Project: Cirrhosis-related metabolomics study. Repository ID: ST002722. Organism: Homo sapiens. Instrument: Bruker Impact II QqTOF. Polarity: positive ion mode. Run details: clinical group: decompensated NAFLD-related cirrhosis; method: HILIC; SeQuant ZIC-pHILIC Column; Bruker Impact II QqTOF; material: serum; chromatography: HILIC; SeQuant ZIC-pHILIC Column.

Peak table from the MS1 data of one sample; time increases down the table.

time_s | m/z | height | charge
71 | 492.331 | 3.7e4 | 1
71 | 475.305 | 1.1e4 | 1
71 | 440.275 | 4.4e3 | 1
77 | 344.231 | 4.6e3 | 1
80 | 330.216 | 3.8e3 | -
81 | 442.233 | 3.1e3 | 1
88 | 298.280 | 2.5e3 | 1
100 | 955.526 | 3.5e3 | 1
102 | 478.269 | 3.8e4 | 1
107 | 680.489 | 6.4e4 | 1
107 | 663.462 | 2.2e4 | 1
110 | 776.527 | 8.7e3 | -
110 | 554.183 | 4.7e3 | -
110 | 702.222 | 4.3e3 | 1
110 | 804.555 | 3.1e3 | -
110 | 629.205 | 3.1e3 | -
110 | 606.431 | 3.0e3 | -
113 | 393.292 | 3.4e4 | 1
113 | 548.386 | 2.8e4 | 1
113 | 580.423 | 2.3e4 | 2
113 | 609.445 | 2.1e4 | 2
113 | 558.410 | 2.1e4 | 2
113 | 587.431 | 1.9e4 | 2
113 | 638.465 | 1.7e4 | 2
113 | 529.389 | 1.6e4 | 2
113 | 536.397 | 1.5e4 | 2
113 | 616.452 | 1.4e4 | 2
113 | 711.513 | 1.3e4 | 2
113 | 500.369 | 1.3e4 | 2
113 | 507.376 | 1.2e4 | 2
113 | 565.418 | 1.2e4 | 2
113 | 777.548 | 1.1e4 | 2
113 | 689.498 | 1.1e4 | 2
113 | 514.383 | 9.6e3 | 2
113 | 667.485 | 9.6e3 | 2
113 | 376.266 | 9.1e3 | 1
113 | 645.472 | 8.9e3 | 2
113 | 543.404 | 8.8e3 | 2
113 | 718.520 | 8.7e3 | 2
113 | 113.063 | 8.7e3 | -
113 | 304.182 | 8.5e3 | -
113 | 594.438 | 8.4e3 | 2
113 | 485.362 | 7.6e3 | 2
113 | 478.355 | 7.6e3 | 2
113 | 572.424 | 7.0e3 | -
113 | 623.457 | 5.4e3 | -
113 | 696.505 | 5.4e3 | 2
113 | 492.370 | 5.3e3 | -
113 | 317.275 | 5.1e3 | -
113 | 463.348 | 4.7e3 | -
113 | 612.527 | 3.8e3 | -
113 | 614.542 | 3.6e3 | -
113 | 281.253 | 3.6e3 | -
113 | 267.178 | 3.4e3 | -
113 | 725.522 | 3.3e3 | -
113 | 469.396 | 3.1e3 | -
113 | 279.238 | 3.0e3 | -
113 | 674.992 | 2.9e3 | -
113 | 434.327 | 2.5e3 | -
116 | 520.354 | 3.0e4 | 1
116 | 602.436 | 2.6e4 | 2
116 | 646.464 | 2.6e4 | 2
116 | 675.484 | 2.5e4 | 2
116 | 704.506 | 2.5e4 | 2
116 | 653.470 | 2.4e4 | 2
116 | 631.457 | 2.3e4 | 2
116 | 690.492 | 2.3e4 | 2
116 | 697.498 | 2.0e4 | 2
116 | 624.450 | 2.0e4 | 2
116 | 573.416 | 2.0e4 | 2
116 | 668.476 | 2.0e4 | 2
116 | 748.532 | 2.0e4 | 2
116 | 719.511 | 1.9e4 | 2
116 | 660.478 | 1.9e4 | 2
116 | 617.444 | 1.9e4 | 2
116 | 726.519 | 1.8e4 | 2
116 | 551.403 | 1.8e4 | 2
116 | 595.428 | 1.7e4 | 2
116 | 639.457 | 1.6e4 | 2
116 | 588.424 | 1.6e4 | 2
116 | 733.526 | 1.4e4 | 2
116 | 770.546 | 1.4e4 | 2
116 | 755.540 | 1.4e4 | 2
116 | 682.993 | 1.4e4 | -
116 | 544.394 | 1.4e4 | 2
116 | 566.409 | 1.2e4 | 2
116 | 522.380 | 1.1e4 | 2
116 | 762.549 | 1.1e4 | 2
116 | 581.417 | 1.0e4 | 2
116 | 850.605 | 9.6e3 | 2
116 | 784.559 | 8.3e3 | 2
116 | 515.374 | 7.8e3 | 2
116 | 537.388 | 7.8e3 | 2
116 | 610.939 | 7.5e3 | -
116 | 632.951 | 7.4e3 | -
116 | 740.533 | 7.4e3 | 2
116 | 828.587 | 6.8e3 | 2
116 | 534.372 | 6.6e3 | 1
116 | 807.076 | 6.4e3 | -
116 | 493.360 | 5.9e3 | -
